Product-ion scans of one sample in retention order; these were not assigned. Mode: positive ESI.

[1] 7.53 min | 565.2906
Mass       rel. int.
249.088    100
377.268    80
172.086    71
565.292    67
81.070     67
109.101    65
339.191    61
321.243    60
211.095    60
189.113    54
50.059     44

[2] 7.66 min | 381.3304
Mass       rel. int.
381.329    100
145.043    18
129.048    10
365.172    4

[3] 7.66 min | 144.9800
Mass       rel. int.
121.966    100
62.929     19
103.956    12
144.982    5

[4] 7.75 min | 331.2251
Mass       rel. int.
331.226    100
195.099    10
267.171    7
149.096    6
308.899    5
285.184    5
102.877    4
103.045    4
71.086     4

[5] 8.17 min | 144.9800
Mass       rel. int.
121.966    100
62.929     17
103.955    12
144.982    6

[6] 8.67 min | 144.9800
Mass       rel. int.
121.966    100
62.929     17
103.955    12
144.982    5

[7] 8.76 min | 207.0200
Mass       rel. int.
115.964    100
133.975    34
184.001    11
165.991    9
156.991    5
116.972    4

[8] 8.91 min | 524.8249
Mass       rel. int.
184.889    100
252.876    65
320.863    31
357.822    4

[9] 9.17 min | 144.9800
Mass       rel. int.
121.966    100
62.929     19
103.955    12
144.982    6

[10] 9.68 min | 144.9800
Mass       rel. int.
121.966    100
62.929     18
103.955    12
144.982    6

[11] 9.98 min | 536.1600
Mass       rel. int.
299.061    100
167.055    42
91.057     23
149.045    18
300.061    12
281.050    12
73.047     12
344.977    11
239.095    9
415.037    8
359.028    7
225.043    5
283.031    5
223.064    5

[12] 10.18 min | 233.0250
Mass       rel. int.
104.008    100
87.977     48
193.014    17
147.014    13
187.883    10
105.003    6
69.025     6
57.895     5

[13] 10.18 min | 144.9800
Mass       rel. int.
121.966    100
62.929     17
103.955    12
144.982    6

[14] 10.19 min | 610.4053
Mass       rel. int.
569.383    100
457.254    27
570.382    11
460.871    7
236.780    7
421.682    7
208.151    7
61.054     7

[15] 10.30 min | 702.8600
Mass       rel. int.
226.951    100
158.964    61
90.977     43
362.928    7
205.262    6
230.192    5
179.800    5
68.037     4

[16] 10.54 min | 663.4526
Mass       rel. int.
495.266    100
439.203    68
383.141    63
327.078    39
551.328    38
57.070     29
607.391    16
496.269    12
440.206    5
328.081    4
384.147    4
147.117    4

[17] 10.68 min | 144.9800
Mass       rel. int.
121.966    100
62.929     19
103.955    13
144.982    6

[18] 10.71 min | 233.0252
Mass       rel. int.
104.008    100
87.977     61
147.014    16
105.004    9
170.953    9

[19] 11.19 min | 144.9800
Mass       rel. int.
121.966    100
62.929     20
103.956    13
144.982    6

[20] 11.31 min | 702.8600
Mass       rel. int.
226.952    100
90.977     64
158.964    60
269.002    7
544.747    7
437.054    7

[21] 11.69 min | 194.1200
Mass       rel. int.
194.117    100
135.044    69
58.066     22
72.048     7
99.992     6
83.030     5

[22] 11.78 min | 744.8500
Mass       rel. int.
200.952    100
64.978     61
336.927    23
404.914    7
226.952    7
90.977     6
158.964    5

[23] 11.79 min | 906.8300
Mass       rel. int.
226.952    100
158.964    53
90.977     43
362.926    15
430.914    8
294.938    6

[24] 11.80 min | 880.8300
Mass       rel. int.
200.952    100
64.978     48
336.926    25
90.977     13
158.965    11
226.953    9
404.917    4

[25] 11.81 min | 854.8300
Mass       rel. int.
174.953    100
64.978     40
200.952    36
310.927    35
242.941    24
378.917    20
226.951    17
90.977     12
158.964    10
185.875    6
276.110    5

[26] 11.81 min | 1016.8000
Mass       rel. int.
200.953    100
64.978     24
90.977     22
158.965    13
226.953    12
891.059    7
145.120    6
451.695    6
287.915    6
352.084    6
79.998     5

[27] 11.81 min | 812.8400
Mass       rel. int.
200.952    100
64.978     56
336.928    22
158.964    12
90.977     8
738.704    5
226.951    5
219.882    3
77.914     3

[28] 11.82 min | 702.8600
Mass       rel. int.
226.952    100
90.977     56
158.964    51
64.978     27
362.927    13
282.892    6
280.896    4
128.016    3

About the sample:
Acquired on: Q Exactive
Preparation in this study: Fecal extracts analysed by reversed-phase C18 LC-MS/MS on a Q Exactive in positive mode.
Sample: run type: medium control
Title: ONR Primary - Rat - fecal
